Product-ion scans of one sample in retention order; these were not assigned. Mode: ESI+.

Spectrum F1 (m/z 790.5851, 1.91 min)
-----
133.085/10
177.111/10
184.072/18
396.396/11
532.350/27
605.551/374
730.340/15
730.455/9
732.466/14
773.403/11
773.533/17
773.565/42
790.581/999
-----

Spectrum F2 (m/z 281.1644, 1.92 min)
-----
121.028/34
122.035/33
123.033/25
149.022/589
150.026/730
151.027/999
161.004/20
205.088/58
206.089/84
207.091/158
281.163/235
-----

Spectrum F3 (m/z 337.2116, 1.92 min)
-----
59.062/999
151.095/23
279.089/33
319.196/25
320.292/104
337.212/571
-----

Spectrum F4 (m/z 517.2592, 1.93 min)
-----
59.064/94
104.109/86
105.068/53
105.119/44
117.060/20
119.050/47
119.083/163
131.002/28
239.136/42
259.171/95
307.122/32
328.305/33
375.253/12
383.194/36
396.389/61
414.265/130
415.180/37
415.962/37
457.297/150
458.272/50
458.297/517
459.327/39
476.251/224
476.278/40
482.361/80
499.347/177
500.337/55
517.255/999
-----

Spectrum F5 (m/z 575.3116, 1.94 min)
-----
59.062/65
149.023/249
150.026/75
205.085/141
206.088/88
279.160/371
280.160/342
297.187/39
297.239/143
395.381/16
455.309/13
477.247/17
492.253/9
573.503/19
575.309/999
-----

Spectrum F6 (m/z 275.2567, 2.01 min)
-----
57.081/209
59.062/743
107.071/644
112.995/147
113.952/774
128.957/314
154.970/995
154.994/258
157.092/260
240.123/321
256.958/973
257.269/332
258.128/999
-----

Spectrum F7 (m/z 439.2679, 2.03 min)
-----
155.011/40
266.283/172
267.286/999
284.295/106
285.294/530
365.261/87
396.252/53
421.288/582
-----

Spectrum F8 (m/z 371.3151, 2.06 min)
-----
57.076/27
59.063/999
71.088/50
81.072/25
88.111/29
95.083/23
101.022/22
101.062/31
102.122/25
111.036/28
129.056/86
183.118/36
255.238/43
259.191/43
268.267/34
268.972/26
310.316/37
311.200/26
321.272/73
330.255/49
336.294/130
353.284/22
353.310/80
354.196/45
354.270/37
354.309/203
354.335/64
355.066/45
-----

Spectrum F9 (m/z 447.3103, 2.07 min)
-----
59.063/30
95.086/77
123.117/28
145.101/27
149.022/27
207.208/33
257.227/33
303.230/999
321.242/157
374.300/21
406.310/30
430.281/21
430.313/66
447.314/725
-----

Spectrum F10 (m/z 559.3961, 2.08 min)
-----
59.064/114
113.055/6
291.167/10
292.173/6
411.305/21
412.306/14
418.248/7
418.302/11
425.206/9
478.350/8
498.177/13
498.213/7
499.166/5
499.195/17
499.224/20
499.255/21
499.352/5
500.276/10
506.415/8
524.337/11
525.881/21
559.395/999
-----

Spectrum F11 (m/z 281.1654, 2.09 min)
-----
121.027/64
122.030/35
123.033/37
149.021/561
150.026/861
151.027/999
198.127/21
205.090/38
206.089/94
207.090/187
281.165/298
-----

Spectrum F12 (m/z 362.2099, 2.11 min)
-----
57.072/184
123.113/162
155.072/257
224.152/273
225.150/182
232.074/973
245.222/209
250.087/889
263.249/454
277.212/364
279.182/284
283.261/225
295.220/385
295.240/310
295.257/459
302.030/380
302.141/507
309.235/320
313.231/172
320.204/174
327.213/220
327.248/349
327.267/389
327.289/999
345.165/361
345.272/555
345.296/829
362.214/416
-----

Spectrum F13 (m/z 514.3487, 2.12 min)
-----
59.062/12
62.067/16
75.047/16
113.059/55
131.069/13
149.077/12
155.007/19
211.031/37
219.178/38
227.093/19
229.048/70
247.127/22
247.137/33
291.165/63
299.295/13
319.196/14
447.340/21
451.390/22
453.297/353
453.325/32
454.298/45
455.310/32
471.306/209
471.329/25
479.385/122
497.370/17
497.396/85
514.353/999
-----

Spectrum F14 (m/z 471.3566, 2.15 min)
-----
59.063/171
102.128/6
113.060/17
114.064/6
248.144/15
285.164/6
310.170/94
344.237/15
351.198/19
370.195/16
395.303/7
411.132/25
411.220/30
411.261/10
411.285/14
413.317/10
428.271/13
428.295/7
436.351/10
436.383/7
453.195/8
453.316/10
453.353/15
454.232/46
454.343/8
471.356/999
-----

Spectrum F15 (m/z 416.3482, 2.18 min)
-----
59.062/27
149.096/28
165.091/32
295.194/270
296.197/700
349.311/30
356.216/126
356.244/66
363.303/80
381.280/98
381.312/168
398.317/71
399.288/999
-----

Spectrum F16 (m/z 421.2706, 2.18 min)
-----
59.062/18
143.115/10
143.154/13
171.135/12
172.142/9
185.127/10
279.219/39
284.246/9
298.001/9
301.145/10
312.223/9
313.996/10
320.236/9
321.139/13
326.040/26
336.182/8
339.232/17
361.153/11
361.190/9
361.223/123
368.341/9
379.228/9
380.297/14
403.321/22
404.237/8
404.295/18
404.350/8
421.272/999
-----

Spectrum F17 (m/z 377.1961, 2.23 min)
-----
217.053/30
256.962/54
261.049/26
295.192/999
317.181/35
319.199/23
336.221/87
377.198/650
-----

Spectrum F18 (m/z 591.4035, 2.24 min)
-----
59.063/33
313.163/19
335.257/9
415.253/8
421.208/8
426.329/13
428.326/23
448.315/9
461.300/9
470.288/11
490.278/9
497.304/9
531.226/12
531.381/17
531.663/17
533.347/385
556.451/12
591.396/999
-----

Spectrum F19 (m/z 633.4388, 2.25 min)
-----
295.192/21
377.127/24
377.197/60
551.435/27
573.347/111
573.416/999
633.437/225
-----

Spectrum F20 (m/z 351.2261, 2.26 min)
-----
59.062/6
73.076/6
85.038/7
119.083/5
121.104/16
123.081/24
123.114/11
127.090/15
151.096/26
168.070/9
181.124/7
209.160/7
266.163/12
306.135/21
308.155/24
310.168/187
316.189/13
333.291/18
334.301/53
334.317/7
351.228/999
-----

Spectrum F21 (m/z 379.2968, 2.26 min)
-----
59.063/23
101.109/54
133.095/20
157.103/43
175.110/37
183.115/22
197.133/33
204.080/24
209.132/43
211.148/39
215.147/36
221.134/26
223.147/61
227.137/26
229.148/20
232.075/141
237.160/20
241.159/35
249.164/36
250.085/100
250.170/27
263.176/27
296.185/37
297.201/50
319.204/41
361.289/533
362.214/30
379.291/999
-----

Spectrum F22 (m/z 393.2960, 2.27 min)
-----
57.074/6
59.063/13
149.021/15
150.025/25
151.028/12
292.203/18
293.181/25
302.184/13
310.172/34
311.172/76
352.208/44
361.278/6
375.327/20
376.260/310
393.292/999
-----

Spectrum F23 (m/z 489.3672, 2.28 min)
-----
59.062/88
149.133/19
191.074/11
211.174/23
233.071/30
264.203/13
283.113/7
310.164/14
359.264/8
369.228/57
369.298/8
383.321/31
404.343/8
426.352/8
429.145/99
429.248/17
429.263/25
429.277/41
429.300/78
429.748/25
446.289/51
454.347/17
454.355/34
457.313/34
472.330/52
489.366/999
-----

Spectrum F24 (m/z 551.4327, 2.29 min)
-----
149.023/20
184.075/80
185.079/19
295.193/939
313.196/28
469.289/60
491.271/31
533.367/32
533.413/27
551.431/999
-----

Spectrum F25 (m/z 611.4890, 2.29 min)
-----
184.073/30
295.193/999
355.216/67
506.365/32
524.375/292
551.321/33
551.435/911
593.368/58
593.421/26
-----

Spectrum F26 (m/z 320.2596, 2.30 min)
-----
69.071/19
95.087/22
102.130/34
112.123/24
123.114/42
127.076/17
133.099/69
136.118/26
157.091/28
157.115/28
159.121/28
176.105/25
190.139/77
193.095/42
200.059/58
236.113/23
237.130/52
267.149/37
274.252/37
285.158/25
285.184/76
302.249/314
303.137/39
303.174/26
303.190/39
303.236/833
303.290/164
320.260/999
-----

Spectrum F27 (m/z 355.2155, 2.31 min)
-----
295.194/999
296.198/23
355.215/223
-----

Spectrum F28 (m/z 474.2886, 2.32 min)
-----
59.061/56
158.013/37
176.991/59
295.193/372
301.211/44
313.286/23
337.269/23
354.152/24
354.232/467
356.234/24
365.266/25
375.296/24
407.325/42
413.245/27
414.253/38
414.273/35
414.292/49
416.324/81
421.341/27
425.339/46
431.257/354
433.268/48
439.295/29
439.343/200
457.319/32
457.348/32
457.368/81
474.295/999
-----

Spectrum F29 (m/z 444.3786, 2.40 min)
-----
59.062/370
79.055/15
102.127/17
111.081/18
115.083/13
119.082/18
185.113/17
233.197/19
297.257/22
299.264/14
302.236/29
321.269/22
324.207/30
359.287/24
363.286/16
373.312/24
377.330/16
391.316/17
391.367/33
395.317/50
403.210/74
409.324/13
409.353/76
427.268/104
427.314/48
427.368/135
427.396/52
444.375/999
-----

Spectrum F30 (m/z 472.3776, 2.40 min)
-----
59.064/16
88.115/13
123.123/13
146.103/11
194.093/10
226.117/14
394.310/119
395.302/23
405.329/9
405.347/41
412.319/442
428.260/14
437.353/62
437.387/41
455.337/24
455.362/74
455.384/15
472.377/999
-----

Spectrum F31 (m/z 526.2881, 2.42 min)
-----
104.108/40
105.109/17
167.978/28
184.073/158
185.076/55
186.075/46
327.205/13
341.305/25
343.311/23
406.190/14
465.236/382
483.247/16
508.285/11
508.366/119
509.392/18
524.696/19
526.287/999
-----

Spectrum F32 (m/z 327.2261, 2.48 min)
-----
59.062/26
77.040/28
88.112/12
98.983/102
102.093/13
152.062/45
153.067/28
168.059/17
174.992/50
215.026/65
226.095/13
233.036/50
239.146/13
249.209/14
249.262/14
250.999/59
251.042/34
277.213/14
282.178/29
286.175/20
293.286/50
309.182/19
309.247/15
310.178/65
310.240/19
310.271/23
310.311/50
327.225/999
-----

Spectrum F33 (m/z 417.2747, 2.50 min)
-----
59.063/42
88.111/13
109.100/11
133.103/17
139.122/29
159.114/11
211.147/13
211.155/13
296.232/12
301.218/26
318.281/29
321.203/38
335.123/138
335.249/35
336.271/52
336.302/17
353.324/20
354.347/21
363.299/24
368.291/35
381.315/107
382.338/32
399.323/326
400.264/25
400.300/40
400.325/19
400.343/76
417.274/999
-----

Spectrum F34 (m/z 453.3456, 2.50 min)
-----
59.063/999
89.060/71
133.086/69
184.069/68
210.190/98
239.151/112
240.156/118
280.303/100
281.308/161
299.317/95
352.282/56
379.285/131
393.276/223
395.299/60
400.340/248
418.313/87
418.337/118
418.353/77
421.258/174
421.332/62
435.209/63
435.296/141
435.363/89
435.383/240
436.289/52
436.338/78
436.366/506
436.396/52
-----

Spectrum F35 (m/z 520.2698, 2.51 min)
-----
136.930/13
136.937/11
159.064/54
161.961/12
177.109/12
192.957/50
242.295/16
254.002/11
309.281/16
381.296/36
382.303/12
383.306/73
459.215/423
459.265/36
460.273/12
461.263/12
476.373/104
477.226/18
477.261/18
479.202/46
479.318/27
485.363/35
502.354/40
503.300/42
503.325/26
503.348/36
503.410/15
520.273/999
-----

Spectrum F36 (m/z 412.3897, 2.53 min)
-----
59.062/350
88.114/42
100.114/32
123.112/23
280.158/16
281.187/21
311.169/29
311.295/22
325.190/18
345.282/27
353.270/77
354.208/32
363.290/94
371.201/24
371.227/115
371.247/55
376.316/75
377.227/16
377.298/19
377.337/75
380.294/73
394.298/26
394.318/24
395.252/63
395.306/99
395.348/110
395.382/52
412.387/999
-----

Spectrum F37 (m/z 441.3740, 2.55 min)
-----
59.064/98
88.113/78
149.025/24
163.126/24
180.979/24
321.210/999
322.210/39
339.219/27
381.238/221
381.294/26
383.312/110
396.298/23
423.344/33
424.259/52
424.356/56
-----

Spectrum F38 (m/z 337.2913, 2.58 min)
-----
59.062/999
279.093/23
337.290/907
-----

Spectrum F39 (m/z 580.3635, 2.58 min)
-----
184.072/53
267.270/20
301.139/868
302.144/712
395.313/28
439.343/950
459.218/117
520.271/220
562.354/80
580.362/999
-----

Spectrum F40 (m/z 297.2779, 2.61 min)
-----
121.028/32
122.036/24
149.022/968
150.026/999
205.084/87
206.088/235
247.241/36
279.231/27
280.162/381
297.280/191
-----

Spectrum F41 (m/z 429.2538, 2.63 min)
-----
59.063/70
88.112/23
255.184/24
295.194/792
309.204/66
314.283/24
369.229/149
369.323/16
383.290/22
383.315/34
383.335/23
394.250/34
394.360/34
411.292/65
412.164/38
412.181/21
412.302/21
412.336/16
412.359/40
429.252/999
-----

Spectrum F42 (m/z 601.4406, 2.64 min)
-----
59.063/14
89.060/20
133.085/46
155.095/7
177.109/31
199.131/8
221.132/15
301.138/14
309.194/8
313.313/14
353.209/6
353.219/15
415.249/38
416.238/11
416.258/21
416.273/11
426.333/11
454.368/15
460.336/6
463.390/6
480.788/7
480.804/12
481.226/6
481.300/6
592.923/105
593.424/45
599.534/7
601.443/999
-----

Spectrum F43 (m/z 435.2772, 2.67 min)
-----
59.063/230
88.113/104
104.993/66
123.114/71
147.118/65
149.020/118
184.069/87
303.034/75
315.315/95
348.298/80
352.196/365
352.211/127
353.269/999
354.320/413
364.303/82
375.241/342
377.114/118
377.131/125
377.212/104
382.326/133
399.312/353
400.309/107
400.331/867
416.894/87
417.296/87
417.338/313
417.367/251
418.350/383
-----

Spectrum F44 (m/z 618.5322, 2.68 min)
-----
171.057/64
184.076/204
227.085/103
229.144/165
337.302/165
340.269/136
352.128/61
356.360/62
365.312/89
365.323/130
383.332/647
384.333/177
392.280/65
411.307/116
418.365/137
455.332/268
471.372/196
477.363/999
498.315/73
559.153/129
560.295/116
583.364/79
583.400/396
583.474/79
600.363/120
600.406/100
601.395/254
601.430/234
-----

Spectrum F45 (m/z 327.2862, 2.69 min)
-----
59.060/131
69.071/178
77.037/176
88.117/176
95.089/130
98.985/999
152.060/737
153.067/357
153.114/132
155.078/133
168.055/156
174.992/861
197.132/282
215.025/955
229.097/260
233.035/510
250.997/566
277.215/134
285.177/361
286.181/136
295.231/138
295.265/427
309.204/141
310.155/212
310.171/306
310.198/141
310.298/518
327.286/687
-----

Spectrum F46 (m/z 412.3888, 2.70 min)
-----
59.062/267
83.083/14
88.114/53
95.084/15
100.109/20
102.124/10
123.111/23
134.105/18
137.090/24
147.113/25
165.161/20
274.947/25
353.263/48
353.288/29
354.216/19
363.291/59
371.214/20
376.305/50
377.286/20
377.331/119
377.351/75
394.321/81
394.367/81
395.295/80
395.305/46
395.321/76
395.355/85
412.386/999
-----

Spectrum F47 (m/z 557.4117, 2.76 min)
-----
59.064/13
85.101/10
89.060/37
117.090/8
133.085/60
155.099/7
177.112/42
178.122/6
199.125/9
221.138/25
265.161/10
279.091/7
279.257/7
309.189/10
313.311/18
353.220/8
357.338/17
371.226/31
372.235/15
428.261/15
436.774/24
497.300/15
540.379/9
540.407/8
547.329/8
548.901/214
549.404/52
557.415/999
-----

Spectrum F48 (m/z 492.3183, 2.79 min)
-----
88.113/22
102.128/110
184.068/21
214.153/40
251.045/188
251.072/22
301.134/52
306.127/21
307.107/288
323.102/22
362.190/26
363.170/716
369.049/30
397.083/48
399.057/28
411.083/24
411.095/31
411.351/31
419.235/441
451.315/627
457.177/22
457.352/26
474.337/39
475.297/999
475.347/24
475.371/41
483.858/43
483.875/29
-----

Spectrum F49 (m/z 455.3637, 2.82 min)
-----
59.063/357
155.084/16
321.206/324
361.282/20
379.297/42
395.239/55
395.265/41
395.285/53
395.306/26
397.320/9
409.356/28
413.291/9
414.252/13
414.276/35
437.299/63
455.363/999
-----

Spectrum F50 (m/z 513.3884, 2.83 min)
-----
59.062/31
85.102/11
89.059/69
133.086/91
177.114/63
179.131/11
199.122/17
221.136/19
309.165/13
313.314/15
327.184/14
327.203/32
328.203/35
357.330/28
377.286/14
384.238/46
392.753/53
393.244/19
393.290/15
453.304/14
477.369/11
496.244/13
496.373/37
496.402/13
504.874/280
505.375/65
511.759/11
513.389/999
-----

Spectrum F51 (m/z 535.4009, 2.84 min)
-----
57.073/14
59.063/9
87.047/12
89.060/43
133.084/66
155.096/16
177.111/53
199.122/14
221.137/37
239.150/10
243.148/10
307.109/13
309.191/11
313.303/26
353.212/15
357.337/10
363.175/19
397.246/16
406.244/39
414.754/26
419.377/13
475.299/36
503.306/30
518.369/14
526.884/307
527.392/46
533.439/11
535.399/999
-----

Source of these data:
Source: Mus musculus
Study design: Macrophages from wild type and RAGE knockout mice were left untreated or exposed to BSA control, palmitate plus oleate, or conditioned media from adipocytes treated with BSA or palmitate plus oleate. The study examines how fatty acids and genotype affect macrophage lipid levels, with 4 replicates per group.
Run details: material: macrophages; method: QTOF positive mode; treatment: BSA (control); genotype: RAGE knockout
Project: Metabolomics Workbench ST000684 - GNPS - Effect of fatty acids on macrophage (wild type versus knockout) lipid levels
